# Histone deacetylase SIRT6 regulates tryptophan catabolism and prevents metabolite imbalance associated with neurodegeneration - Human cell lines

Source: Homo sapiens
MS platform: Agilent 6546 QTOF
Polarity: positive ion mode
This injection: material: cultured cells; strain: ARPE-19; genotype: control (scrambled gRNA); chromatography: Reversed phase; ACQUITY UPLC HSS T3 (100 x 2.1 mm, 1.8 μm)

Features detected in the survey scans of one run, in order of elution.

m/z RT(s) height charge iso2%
672.749 441 2.0e4 - -
320.123 442 6.0e4 1 -
882.925 442 5.2e4 2 -
346.196 442 5.1e4 - -
297.126 442 4.4e4 - -
376.152 442 2.3e4 - -
138.906 442 2.3e4 - -
125.986 442 2.2e4 - -
211.094 442 1.9e4 - -
893.915 442 1.7e4 2 -
407.188 443 6.5e4 - -
73.064 443 3.6e4 - -
378.215 444 1.2e5 1 -
477.230 444 7.2e4 1 -
192.065 444 6.5e4 - -
262.110 444 4.7e4 - -
281.095 444 4.4e4 - -
357.285 444 3.2e4 - -
385.316 444 2.5e4 - -
115.075 444 2.0e4 - -
217.154 444 1.8e4 - -
193.143 444 1.7e4 - -
158.003 446 4.9e4 - -
950.934 446 1.8e4 1 -
432.279 447 1.0e5 - -
89.507 447 1.0e5 - -
399.127 447 8.4e4 - -
415.253 447 5.7e4 - -
172.006 447 4.9e4 - -
379.197 447 4.4e4 - -
453.209 447 2.7e4 - -
244.657 447 2.0e4 - -
606.919 448 8.3e4 1 -
378.165 448 2.1e4 - -
257.099 448 2.1e4 - -
289.162 448 2.0e4 - -
300.180 448 1.6e4 - -
301.474 449 5.4e4 - -
267.167 449 5.1e4 - -
243.133 449 4.8e4 - -
290.196 449 2.3e4 - -
148.004 449 1.7e4 - -
229.104 449 1.7e4 - -
304.211 451 5.1e4 - -
321.987 451 3.0e4 - -
218.078 451 2.9e4 - -
265.115 451 2.6e4 - -
236.163 451 2.2e4 - -
158.117 451 1.9e4 - -
385.244 451 1.7e4 - -
178.086 452 4.8e4 1 -
245.196 452 3.2e4 - -
235.014 452 3.0e4 - -
213.032 452 2.3e4 - -
521.256 453 5.7e4 1 -
206.055 453 2.6e4 - -
334.139 453 2.3e4 - -
287.146 453 2.2e4 - -
285.278 453 2.2e4 - -
173.079 453 1.6e4 - -
160.133 454 1.2e5 - -
329.149 454 1.1e5 1 -
451.214 454 6.5e4 - -
414.224 454 6.0e4 - -
461.253 454 4.6e4 - -
436.206 454 3.2e4 - -
150.156 454 2.1e4 - -
251.136 454 1.7e4 - -
224.029 456 8.4e4 - -
105.033 456 8.1e4 - -
476.306 456 7.7e4 - -
161.033 456 6.7e4 - -
459.279 456 4.3e4 - -
281.095 456 4.3e4 - -
232.992 456 3.7e4 - -
601.333 456 3.6e4 1 -
497.234 456 2.5e4 - -
261.088 456 2.2e4 - -
303.141 456 2.2e4 - -
373.244 456 2.2e4 - -
279.170 457 9.5e4 - -
251.125 457 7.7e4 - -
327.079 457 6.7e4 - -
690.976 457 4.7e4 1 -
153.052 457 4.2e4 - -
191.008 457 3.9e4 - -
330.238 457 3.3e4 - -
267.042 457 2.4e4 - -
676.194 458 4.2e4 1 -
304.165 458 3.4e4 - -
187.060 458 2.7e4 - -
275.106 458 2.4e4 - -
353.116 458 1.9e4 - -
373.061 459 1.0e5 - -
713.167 459 9.0e4 - -
735.149 459 8.1e4 - -
335.362 459 6.1e4 - -
297.087 459 6.0e4 1 -
531.114 459 5.7e4 - -
370.486 459 3.8e4 3 -
395.043 459 2.4e4 - -
783.855 459 1.7e4 2 -
565.282 461 5.3e4 - -
297.127 461 3.7e4 - -
437.028 461 3.1e4 - -
425.275 461 3.0e4 1 -
380.179 461 2.5e4 - -
255.156 461 2.2e4 - -
197.078 461 1.9e4 - -
111.117 462 5.8e4 - -
129.127 462 1.9e4 - -
245.095 462 1.8e4 - -
91.504 462 1.8e4 - -
267.268 462 1.7e4 - -
73.532 463 5.5e4 - -
520.332 463 5.2e4 - -
243.133 463 4.9e4 - -
428.204 463 4.8e4 - -
495.240 463 4.5e4 - -
267.131 463 3.7e4 - -
450.185 463 3.3e4 - -
265.115 463 2.9e4 - -
332.217 463 2.4e4 - -
151.035 463 1.9e4 - -
436.206 465 1.4e5 1 -
140.068 465 1.4e5 - -
289.100 465 6.8e4 - -
280.154 465 5.3e4 - -
503.305 465 2.9e4 - -
360.212 465 2.7e4 - -
316.222 465 2.0e4 - -
302.196 466 1.3e5 1 -
334.222 466 8.6e4 - -
342.238 466 3.1e4 1 -
274.109 466 3.0e4 - -
219.112 467 6.4e4 - -
241.109 467 5.7e4 - -
150.127 467 5.0e4 - -
302.206 467 4.3e4 - -
354.144 467 2.1e4 - -
172.956 467 2.1e4 - -
152.032 467 1.8e4 - -
104.107 467 1.7e4 - -
458.169 467 1.7e4 - -
481.210 467 1.6e4 - -
209.078 467 1.6e4 - -
630.188 468 7.9e4 - -
609.308 468 4.6e4 1 -
264.195 468 4.2e4 - -
118.094 468 2.9e4 - -
280.960 468 2.3e4 - -
726.338 468 1.9e4 2 -
258.114 470 5.0e4 - -
359.228 470 2.2e4 - -
173.165 471 7.5e4 - -
453.343 471 5.0e4 - -
296.151 471 4.9e4 - -
191.154 471 4.6e4 - -
398.819 471 4.2e4 3 -
564.358 471 2.8e4 - -
539.266 471 2.7e4 - -
239.236 471 2.6e4 - -
136.062 471 2.5e4 - -
374.228 471 2.4e4 - -
628.901 471 1.7e4 - -
547.331 471 1.6e4 - -
82.026 472 1.8e4 - -
653.334 473 3.4e4 - -
253.141 473 3.0e4 - -
518.281 473 2.6e4 - -
194.117 473 2.3e4 - -
584.501 473 2.2e4 - -
423.498 473 1.9e4 3 -
201.138 473 1.9e4 - -
584.701 473 1.9e4 - -
140.903 473 1.9e4 - -
584.299 473 1.8e4 - -
174.112 475 8.4e4 1 -
196.094 475 5.3e4 - -
197.078 475 5.0e4 - -
338.162 475 3.2e4 - -
101.059 475 1.8e4 - -
81.520 476 1.1e5 - -
318.164 476 9.0e4 - -
613.339 476 8.6e4 - -
412.209 476 4.6e4 1 -
156.042 476 2.2e4 - -
868.367 477 1.1e5 2 -
879.358 477 1.0e5 2 -
819.047 477 1.0e5 - -
210.110 477 9.9e4 - -
818.947 477 9.1e4 - -
744.771 477 7.8e4 - -
744.680 477 7.7e4 - -
744.862 477 7.5e4 - -
744.589 477 6.5e4 - -
272.129 477 5.8e4 1 -
744.953 477 5.2e4 - -
744.497 477 4.7e4 - -
819.447 477 4.4e4 - -
188.128 477 3.9e4 - -
745.044 477 3.4e4 - -
890.349 477 3.3e4 2 -
682.706 477 3.1e4 - -
682.790 477 2.8e4 - -
819.548 477 2.6e4 - -
170.117 477 2.0e4 - -
744.406 477 2.0e4 - -
821.144 477 1.9e4 - -
583.293 477 1.8e4 - -
682.539 477 1.7e4 3 -
301.152 477 1.7e4 - -
819.648 477 1.7e4 - -
682.623 477 1.7e4 3 -
821.245 477 1.6e4 - -
821.446 477 1.6e4 - -
303.077 478 1.1e5 - -
819.147 478 9.8e4 - -
909.939 478 9.4e4 - -
819.247 478 8.3e4 - -
909.828 478 8.3e4 3 -
769.242 478 7.9e4 - -
779.609 478 7.8e4 - -
769.151 478 7.8e4 - -
779.701 478 7.4e4 - -
857.570 478 7.2e4 - -
857.269 478 6.3e4 2 -
910.274 478 6.0e4 - -
818.846 478 6.0e4 2 -
714.642 478 5.0e4 - -
909.717 478 4.9e4 3 -
769.424 478 4.5e4 - -
768.969 478 4.2e4 - -
711.865 478 3.1e4 - -
818.746 478 3.1e4 - -
857.871 478 2.9e4 - -
940.183 478 2.9e4 - -
128.107 478 2.7e4 - -
225.110 478 2.6e4 - -
745.135 478 2.5e4 - -
909.607 478 2.5e4 - -
714.977 478 2.4e4 - -
830.257 478 2.4e4 - -
705.473 478 2.2e4 - -
769.607 478 2.2e4 - -
499.610 478 2.0e4 - -
912.494 478 1.9e4 - -
846.466 478 1.8e4 - -
912.272 478 1.8e4 - -
848.163 478 1.8e4 - -
824.747 478 1.7e4 - -
651.130 478 1.7e4 - -
859.768 478 1.6e4 - -
145.133 480 1.1e5 - -
857.369 480 8.8e4 - -
857.470 480 8.6e4 - -
779.518 480 7.8e4 - -
830.591 480 7.0e4 - -
846.066 480 7.0e4 - -
952.632 480 6.9e4 - -
830.424 480 6.7e4 3 -
769.333 480 6.6e4 - -
769.059 480 6.5e4 - -
952.521 480 6.4e4 - -
779.428 480 6.1e4 - -
845.965 480 6.0e4 - -
803.846 480 5.6e4 2 -
779.792 480 5.6e4 - -
952.408 480 5.5e4 3 -
766.623 480 5.5e4 - -
814.837 480 5.5e4 2 -
846.166 480 5.4e4 - -
705.139 480 5.2e4 - -
845.865 480 5.2e4 2 -
714.726 480 5.1e4 - -
939.849 480 5.1e4 - -
952.855 480 5.0e4 - -
766.931 480 4.9e4 - -
705.223 480 4.7e4 - -
830.341 480 4.7e4 3 -
906.008 480 4.7e4 - -
779.336 480 4.4e4 - -
905.826 480 4.1e4 - -
714.559 480 4.1e4 3 -
705.057 480 3.9e4 3 -
779.883 480 3.7e4 - -
857.169 480 3.6e4 2 -
845.763 480 3.6e4 2 -
939.738 480 3.6e4 3 -
769.516 480 3.5e4 - -
344.254 480 3.4e4 - -
952.965 480 3.2e4 - -
830.842 480 3.1e4 - -
714.475 480 3.1e4 3 -
704.972 480 2.8e4 3 -
939.627 480 2.7e4 3 -
859.667 480 2.2e4 - -
767.086 480 1.9e4 - -
779.245 480 1.9e4 - -
857.069 480 1.8e4 - -
905.643 480 1.8e4 - -
651.052 480 1.8e4 - -
650.897 480 1.7e4 - -
954.853 480 1.6e4 3 -
237.157 481 1.1e5 - -
783.174 481 8.5e4 - -
766.700 481 6.9e4 - -
830.508 481 6.5e4 - -
766.777 481 5.7e4 - -
766.854 481 5.5e4 - -
245.186 481 5.5e4 - -
905.916 481 5.2e4 - -
712.008 481 4.5e4 - -
996.608 481 4.3e4 - -
996.307 481 4.0e4 2 -
712.079 481 3.6e4 - -
905.734 481 3.6e4 - -
766.547 481 3.6e4 - -
906.189 481 3.4e4 - -
711.936 481 3.4e4 - -
712.151 481 3.1e4 - -
996.206 481 2.7e4 2 -
906.281 481 2.5e4 - -
830.925 481 2.3e4 - -
664.608 481 2.0e4 - -
845.664 481 1.8e4 - -
996.109 481 1.7e4 - -
664.674 481 1.6e4 - -
906.371 481 1.6e4 - -
711.793 481 1.6e4 2 -
906.099 482 4.0e4 - -
996.407 482 3.9e4 - -
767.008 482 3.0e4 - -
712.223 482 2.4e4 - -
766.469 482 2.2e4 - -
267.120 482 1.9e4 - -
806.155 482 1.7e4 - -
209.115 482 1.6e4 - -
891.801 483 9.6e4 3 -
669.353 483 6.6e4 2 -
239.138 483 6.1e4 - -
669.102 483 4.5e4 2 -
996.507 483 4.4e4 - -
195.096 483 4.1e4 - -
674.848 483 3.6e4 - -
899.128 483 3.6e4 3 -
906.459 483 2.4e4 - -
998.705 483 1.6e4 - -
881.280 485 1.2e5 - -
991.689 485 9.6e4 - -
991.751 485 8.0e4 - -
394.179 485 7.1e4 - -
991.813 485 5.3e4 - -
296.003 485 4.7e4 - -
993.000 485 4.7e4 - -
993.062 485 4.3e4 1 -
934.530 485 3.5e4 - -
933.529 485 3.0e4 - -
834.738 485 1.9e4 - -
932.765 486 1.3e5 - -
933.296 486 1.3e5 1 -
881.224 486 1.3e5 - -
881.113 486 1.1e5 - -
992.687 486 9.8e4 1 -
992.561 486 9.5e4 1 -
933.355 486 9.2e4 1 -
992.749 486 8.6e4 1 -
932.707 486 8.3e4 - -
992.812 486 8.3e4 1 -
881.056 486 8.0e4 3 -
990.874 486 7.4e4 - -
660.130 486 5.7e4 - -
881.000 486 5.4e4 3 -
993.125 486 3.5e4 1 -
881.613 486 3.4e4 - -
880.945 486 3.4e4 - -
834.897 486 3.0e4 - -
834.950 486 2.8e4 - -
834.792 486 2.7e4 - -
835.001 486 2.6e4 - -
934.823 486 2.1e4 - -
880.889 486 1.8e4 - -
311.146 486 1.7e4 - -
881.168 487 1.2e5 - -
992.499 487 8.3e4 1 -
881.446 487 7.2e4 1 -
933.413 487 7.2e4 1 -
881.502 487 5.7e4 1 -
934.589 487 3.2e4 - -
834.844 487 2.6e4 - -
934.706 487 2.6e4 - -
934.764 487 2.4e4 - -
835.108 487 2.1e4 - -
992.874 488 6.3e4 1 -
933.472 488 4.3e4 1 -
993.997 488 3.4e4 - -
990.811 488 3.3e4 - -
932.585 488 2.5e4 1 -
835.055 488 2.3e4 - -
934.887 488 2.2e4 - -
